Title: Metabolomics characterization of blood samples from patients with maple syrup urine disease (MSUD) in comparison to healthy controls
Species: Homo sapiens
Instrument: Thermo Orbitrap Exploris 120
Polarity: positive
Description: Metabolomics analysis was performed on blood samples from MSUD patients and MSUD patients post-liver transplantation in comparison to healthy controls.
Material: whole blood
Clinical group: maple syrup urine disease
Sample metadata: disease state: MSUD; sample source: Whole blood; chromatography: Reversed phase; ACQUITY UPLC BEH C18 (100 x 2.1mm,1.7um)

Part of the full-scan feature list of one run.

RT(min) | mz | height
1.71 | 209.1172 | 3.8e5
1.71 | 213.1121 | 3.4e5
1.71 | 272.1493 | 3.0e5
1.71 | 241.1435 | 2.9e5
1.71 | 279.1198 | 2.6e5
1.71 | 193.1223 | 2.6e5
1.71 | 367.1732 | 2.3e5
1.71 | 316.1580 | 2.2e5
1.71 | 297.1331 | 2.2e5
1.71 | 578.3092 | 2.2e5
1.71 | 332.1704 | 2.1e5
1.71 | 369.1899 | 2.0e5
1.71 | 355.1746 | 1.9e5
1.71 | 191.1067 | 1.6e5
1.71 | 346.0094 | 1.0e6
1.71 | 269.1386 | 4.3e5
1.71 | 276.0413 | 4.1e5
1.71 | 239.1279 | 3.5e5
1.71 | 286.1649 | 3.4e5
1.71 | 242.1024 | 2.6e5
1.71 | 141.0911 | 2.4e5
1.71 | 576.2937 | 2.2e5
1.71 | 397.1840 | 1.9e5
1.71 | 318.1547 | 1.9e5
1.71 | 566.3090 | 1.8e5
1.71 | 402.2122 | 1.7e5
1.71 | 435.2348 | 1.7e5
1.71 | 388.1966 | 1.5e5
1.71 | 259.1540 | 1.4e5
1.71 | 343.1749 | 1.4e5
1.72 | 274.1649 | 8.1e5
1.72 | 288.1805 | 4.0e5
1.72 | 127.1119 | 2.2e5
1.72 | 574.2780 | 1.8e5
1.72 | 100.0759 | 1.7e5
1.72 | 409.1835 | 1.6e5
1.72 | 201.1122 | 1.6e5
1.72 | 176.0706 | 1.6e5
1.72 | 177.0870 | 2.4e5
1.72 | 314.1598 | 1.8e5
1.72 | 404.2277 | 1.5e5
1.73 | 316.2482 | 1.1e6
1.73 | 302.1962 | 5.2e5
1.73 | 327.2166 | 3.8e5
1.73 | 156.9907 | 3.8e5
1.73 | 345.2272 | 3.7e5
1.73 | 257.1385 | 3.6e5
1.73 | 309.2271 | 3.3e5
1.73 | 433.2194 | 3.2e5
1.73 | 181.1223 | 2.8e5
1.73 | 383.2427 | 2.7e5
1.73 | 223.1329 | 2.6e5
1.73 | 265.1436 | 2.6e5
1.73 | 309.2061 | 2.5e5
1.73 | 146.0601 | 2.2e5
1.73 | 207.1591 | 2.1e5
1.73 | 358.1861 | 1.9e5
1.73 | 331.1760 | 1.8e5
1.73 | 549.2660 | 1.8e5
1.73 | 276.1442 | 1.7e5
1.73 | 295.0943 | 1.7e5
1.73 | 274.2013 | 1.6e5
1.73 | 328.2482 | 1.6e5
1.73 | 288.1442 | 1.2e5
1.73 | 99.5124 | 1.3e6
1.73 | 367.2094 | 7.1e5
1.73 | 351.2163 | 3.8e5
1.73 | 426.1693 | 3.3e5
1.73 | 439.2304 | 3.2e5
1.73 | 643.3805 | 2.8e5
1.73 | 110.5218 | 2.6e5
1.73 | 381.1888 | 2.5e5
1.73 | 313.1643 | 2.4e5
1.73 | 437.2146 | 2.2e5
1.73 | 450.3214 | 2.2e5
1.73 | 331.1288 | 2.0e5
1.73 | 383.2053 | 2.0e5
1.73 | 315.1803 | 2.0e5
1.73 | 295.1535 | 1.9e5
1.73 | 363.2163 | 1.9e5
1.73 | 230.1751 | 1.9e5
1.73 | 235.1330 | 1.8e5
1.73 | 262.1649 | 1.8e5
1.73 | 139.1118 | 1.8e5
1.73 | 594.3406 | 1.6e5
1.73 | 453.2097 | 1.6e5
1.74 | 332.2068 | 3.3e5
1.74 | 360.2017 | 3.1e5
1.74 | 167.1067 | 2.7e5
1.74 | 109.1014 | 2.7e5
1.74 | 197.1172 | 2.5e5
1.74 | 163.1329 | 2.1e5
1.74 | 314.1962 | 2.0e5
1.74 | 551.2816 | 2.0e5
1.74 | 434.2748 | 1.9e5
1.74 | 423.1991 | 1.9e5
1.74 | 553.3336 | 1.8e5
1.74 | 291.1954 | 1.6e5
1.74 | 437.2510 | 1.6e5
1.74 | 84.0809 | 1.5e5
